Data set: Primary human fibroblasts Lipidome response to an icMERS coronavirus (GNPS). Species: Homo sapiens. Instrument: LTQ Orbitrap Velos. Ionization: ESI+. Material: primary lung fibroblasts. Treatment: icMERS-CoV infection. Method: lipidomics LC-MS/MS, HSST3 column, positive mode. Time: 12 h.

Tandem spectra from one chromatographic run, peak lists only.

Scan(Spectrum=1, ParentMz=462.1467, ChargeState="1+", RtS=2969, msms=[(360.0277, 100), (342.0173, 43), (359.0270, 31), (149.0444, 26), (430.0872, 25), (341.0207, 11), (325.9832, 8), (106.8944, 7), (326.9477, 7), (221.1494, 7), (342.9917, 7), (335.1656, 7), (175.8943, 7), (377.8327, 7), (163.0027, 6), (106.8880, 6), (147.8325, 6), (457.2572, 6), (251.8105, 6), (145.8101, 6), (273.2150, 6), (399.2380, 6), (200.8546, 6), (115.9201, 6)])

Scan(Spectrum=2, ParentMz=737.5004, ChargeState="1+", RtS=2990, msms=[(554.4885, 100), (184.0725, 44), (678.4792, 33), (605.3730, 19), (661.4318, 18), (146.9811, 10), (549.2971, 7), (185.0769, 7), (596.4642, 6), (341.0042, 5), (296.3336, 4), (556.3389, 4), (283.0338, 4), (255.8036, 4), (681.6968, 4), (605.6767, 4), (434.4452, 4), (146.1863, 3)])

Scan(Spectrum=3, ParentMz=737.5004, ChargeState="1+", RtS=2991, msms=[(678.5813, 100), (679.5621, 78), (552.5833, 32), (719.7957, 15), (596.6635, 12), (639.6931, 11), (554.6190, 9), (677.5809, 6), (691.6171, 6), (551.7130, 5), (720.5797, 4), (184.0377, 4), (718.6399, 3), (325.1910, 3), (579.5240, 3), (649.8235, 3), (693.6488, 3), (663.6880, 3), (650.6021, 3), (702.8259, 3), (647.4130, 3), (625.6799, 2), (661.7372, 2), (707.9351, 2)])

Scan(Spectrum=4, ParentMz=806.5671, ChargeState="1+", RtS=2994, msms=[(184.0449, 100), (719.5839, 27), (788.7986, 3), (747.7106, 3), (570.5006, 2)])

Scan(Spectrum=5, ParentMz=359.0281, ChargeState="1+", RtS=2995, msms=[(341.3690, 100), (342.3689, 20), (340.4122, 19), (323.2689, 19), (285.2165, 17), (299.2688, 17), (317.2818, 16), (213.1234, 13), (229.2173, 13), (191.1921, 13), (271.1354, 12), (163.0629, 11), (281.2373, 10), (137.1102, 10), (295.3607, 9), (176.9171, 9), (303.2526, 9), (331.2296, 8), (249.2002, 8), (243.0768, 7), (205.2111, 7), (266.1342, 7), (246.0064, 7), (232.2821, 7), (255.1422, 7), (247.0484, 6), (226.1945, 6), (241.1994, 6)])

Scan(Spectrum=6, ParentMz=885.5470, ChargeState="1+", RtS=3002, msms=[(283.0004, 100), (625.6131, 61), (603.6166, 48), (643.6147, 7), (867.7668, 3), (441.3324, 2), (604.3470, 2)])

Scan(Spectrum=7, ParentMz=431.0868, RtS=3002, msms=[(361.0247, 100), (343.0144, 47), (98.9839, 30), (431.0854, 24), (149.0443, 19), (359.0273, 17), (360.0279, 15), (208.9522, 13), (341.0169, 9), (151.0410, 8), (342.0175, 7), (210.9492, 6), (167.0550, 6), (202.1299, 5), (201.1265, 5), (225.0419, 4), (311.2927, 3), (150.0433, 3), (227.0386, 3), (320.9175, 2), (326.9805, 2)])

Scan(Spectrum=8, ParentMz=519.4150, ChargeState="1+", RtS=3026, msms=[(501.5180, 100), (502.4598, 23), (483.4811, 17), (461.4350, 16), (463.4995, 9), (459.4876, 8), (487.4811, 7), (503.3463, 6), (281.2285, 5), (437.3978, 5), (445.4375, 5), (475.4715, 5), (443.4506, 5), (361.3704, 4), (473.6569, 4), (377.4373, 4), (473.0323, 3), (387.4219, 3), (484.3902, 3), (123.1659, 3), (365.3903, 3), (460.2684, 3), (401.2374, 3), (462.5134, 2), (308.6844, 2), (417.5089, 2), (474.5692, 2), (441.4869, 2)])

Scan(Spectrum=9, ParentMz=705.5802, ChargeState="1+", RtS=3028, msms=[(184.0343, 100), (185.0247, 27), (687.6906, 14), (186.0505, 8), (686.6753, 7)])

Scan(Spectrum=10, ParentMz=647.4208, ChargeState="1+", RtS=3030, msms=[(591.3582, 100), (647.4204, 88), (535.2957, 55), (479.2337, 6)])

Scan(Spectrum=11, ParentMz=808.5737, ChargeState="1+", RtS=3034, msms=[(184.0345, 100), (185.0309, 25), (623.6676, 17), (650.5986, 15), (186.0186, 8), (649.5366, 7), (621.5409, 6), (537.4180, 6), (666.5687, 5), (790.7935, 5), (762.7523, 4), (678.7611, 2), (648.6429, 2)])

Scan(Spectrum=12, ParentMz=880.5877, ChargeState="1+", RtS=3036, msms=[(184.0479, 100), (862.7339, 30), (625.7434, 22), (848.7692, 21), (793.6410, 17), (821.7368, 15), (822.8246, 10), (820.7389, 6), (519.4799, 6), (614.7062, 6), (624.7960, 5), (655.4810, 5), (768.9188, 5), (806.7483, 4), (570.5604, 4), (786.8116, 4), (863.8806, 4), (804.6735, 4), (808.8375, 3), (720.7087, 3), (577.5466, 3), (763.8373, 3), (837.1228, 3), (743.9427, 3), (459.4290, 3), (751.6860, 3), (627.9615, 3), (598.6196, 3)])

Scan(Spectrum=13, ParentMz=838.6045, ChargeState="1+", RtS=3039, msms=[(653.6665, 100), (697.7307, 44), (652.6609, 13), (651.6514, 9), (820.8418, 4), (780.7926, 3), (654.3738, 3)])

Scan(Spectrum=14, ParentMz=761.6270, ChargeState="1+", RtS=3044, msms=[(184.0133, 100), (576.7194, 65), (743.8386, 32), (283.1945, 22), (703.8787, 21), (506.2445, 20), (185.0476, 18), (744.7394, 16), (282.0310, 14), (505.2296, 14), (575.7156, 11), (432.0358, 10), (702.6864, 9), (281.0525, 9), (603.9869, 7), (752.6687, 7), (431.2021, 7), (356.2909, 6), (631.5665, 6), (503.4945, 6), (343.0932, 6), (620.6506, 5), (725.8510, 5), (504.2523, 5), (430.2916, 5), (729.6064, 5), (522.4324, 4), (267.0159, 4)])

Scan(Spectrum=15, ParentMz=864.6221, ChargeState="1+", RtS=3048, msms=[(846.7712, 100), (679.7661, 17), (847.8920, 14), (522.6133, 13), (806.8375, 12), (521.7352, 11), (540.7032, 8), (539.5529, 5), (829.7408, 5), (832.9675, 5), (804.7758, 4), (805.7179, 4), (821.3151, 4), (520.7961, 4), (604.7197, 3), (820.1769, 3), (609.8934, 3), (762.5155, 3), (750.8514, 3), (770.6820, 3), (720.9185, 3), (283.2825, 2), (785.7251, 2), (732.9473, 2), (601.6072, 2), (632.9951, 2), (816.7174, 2)])

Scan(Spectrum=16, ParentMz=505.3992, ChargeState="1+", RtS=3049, msms=[(487.4831, 100), (496.7350, 21), (473.5059, 16), (488.4135, 12), (475.5651, 10), (447.4030, 8), (449.2430, 7), (281.2302, 6), (379.4666, 5), (283.0557, 5), (489.0887, 5), (428.3323, 5), (485.0548, 4), (417.1278, 4), (411.4716, 4), (135.1544, 4), (343.3760, 4), (377.4368, 3), (217.1650, 3), (470.3902, 3), (461.7271, 3), (309.1989, 3), (393.7121, 3), (239.2098, 3), (395.4388, 3), (266.2491, 3), (261.2832, 2), (337.3908, 2)])

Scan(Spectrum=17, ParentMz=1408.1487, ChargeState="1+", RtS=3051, msms=[(704.7039, 100), (887.7946, 75), (703.6934, 70), (705.6959, 44), (888.7964, 38), (886.8136, 36), (718.7317, 5), (686.7872, 3), (886.1914, 3), (717.7058, 3), (685.7917, 2), (719.6888, 2)])

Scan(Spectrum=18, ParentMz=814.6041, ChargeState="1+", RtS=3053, msms=[(629.6809, 100), (627.6174, 19), (628.7328, 14), (796.8340, 11), (673.7424, 8), (184.0960, 6), (755.6830, 6), (756.8339, 5), (797.7015, 3), (754.6489, 2), (283.2902, 2)])

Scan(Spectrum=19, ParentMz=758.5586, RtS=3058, msms=[(184.0827, 100), (185.0500, 27), (503.2293, 19), (281.1071, 16), (429.1874, 9), (186.0503, 9), (740.5757, 3), (355.1211, 3), (341.1625, 3), (699.6422, 2), (741.5540, 2)])

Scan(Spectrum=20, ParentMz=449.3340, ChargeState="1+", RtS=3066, msms=[(431.4702, 100), (290.2360, 69), (291.1577, 54), (142.1843, 38), (141.0710, 36), (432.9458, 35), (289.1559, 29), (413.4913, 26), (309.2443, 20), (85.0936, 19), (391.4435, 15), (308.2603, 14), (99.1228, 11), (86.1165, 7), (365.4210, 7), (405.4421, 6), (123.1201, 6), (307.2971, 5), (323.1855, 5), (417.4985, 5), (393.3936, 5), (150.1187, 4), (403.4731, 4), (267.2529, 4), (419.5056, 4), (109.0994, 4), (441.2487, 3), (149.0425, 3)])

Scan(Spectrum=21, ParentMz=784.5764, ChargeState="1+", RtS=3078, msms=[(184.0645, 100), (185.0652, 21), (697.6234, 20), (208.0024, 17), (577.6515, 16), (686.6560, 12), (599.6093, 8), (186.0489, 7), (725.6121, 4), (724.6027, 3), (726.7168, 2)])

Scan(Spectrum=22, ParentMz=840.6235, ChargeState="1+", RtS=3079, msms=[(655.6729, 100), (781.6257, 25), (654.7279, 15), (822.7264, 13), (653.7377, 11), (183.9951, 7), (657.6388, 6), (627.6360, 5), (782.8335, 4), (699.5759, 4), (309.3108, 4), (577.6429, 4), (753.6787, 3), (808.8036, 2), (742.6849, 2), (780.7455, 2)])

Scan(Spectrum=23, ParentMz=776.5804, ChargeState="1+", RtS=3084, msms=[(184.0356, 100), (635.6041, 40), (591.6724, 15), (758.7480, 5), (733.3704, 5), (577.6210, 2), (512.5085, 2)])

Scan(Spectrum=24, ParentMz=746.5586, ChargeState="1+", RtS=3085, msms=[(184.0764, 100), (185.0677, 23), (687.5492, 9), (186.0868, 7), (686.5403, 4), (728.7037, 3)])

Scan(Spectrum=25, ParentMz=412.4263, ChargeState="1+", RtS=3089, msms=[(394.4666, 100), (395.4414, 79), (301.2342, 45), (366.3659, 19), (384.4505, 14), (370.4413, 12), (352.3772, 10), (354.3895, 8), (393.6763, 8), (377.4084, 7), (353.3315, 5), (376.4056, 4), (325.2693, 4), (355.2794, 4), (239.2112, 3), (356.6593, 3), (111.1460, 3), (338.1713, 3), (128.1594, 3), (396.4898, 3), (123.1120, 3), (137.1161, 3), (367.3979, 3), (267.2631, 2), (342.3802, 2), (371.3220, 2), (336.3526, 2), (339.3670, 2)])

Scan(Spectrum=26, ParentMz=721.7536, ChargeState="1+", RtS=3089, msms=[(184.0726, 100), (185.0761, 23), (186.0769, 16), (124.9993, 5), (187.0802, 3)])

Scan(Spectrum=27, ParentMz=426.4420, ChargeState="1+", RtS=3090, msms=[(408.4182, 100), (396.4174, 9), (366.3708, 7), (128.0700, 5), (324.3614, 3), (95.0852, 3), (398.4370, 3), (97.1008, 2), (114.0546, 2), (111.1167, 2), (142.1217, 2)])

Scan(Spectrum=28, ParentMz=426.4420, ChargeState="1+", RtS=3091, msms=[(408.4813, 100), (409.3819, 33), (366.3904, 5), (367.3417, 4), (384.4567, 3), (391.3860, 3), (380.4058, 2)])

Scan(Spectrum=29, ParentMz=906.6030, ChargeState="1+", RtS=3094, msms=[(640.7587, 100), (888.9154, 79), (651.6608, 65), (874.7451, 57), (429.2342, 43), (310.2560, 39), (355.2159, 29), (847.6144, 27), (184.1003, 25), (639.6431, 22), (861.1985, 20), (848.7201, 18), (870.3818, 16), (888.2332, 16), (889.8594, 16), (609.8702, 16), (846.5387, 15), (876.6610, 15), (627.6899, 15), (280.1458, 15), (628.7881, 14), (874.0948, 14), (649.8262, 13), (720.5437, 13), (788.8530, 13), (871.7523, 13), (860.0059, 12), (629.6428, 12)])

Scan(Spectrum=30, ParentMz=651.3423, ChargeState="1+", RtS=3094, msms=[(634.3375, 100), (295.3329, 67), (322.0733, 38), (277.3051, 8), (632.9557, 8), (595.5184, 3), (594.5245, 3), (591.7219, 2), (632.1572, 2)])
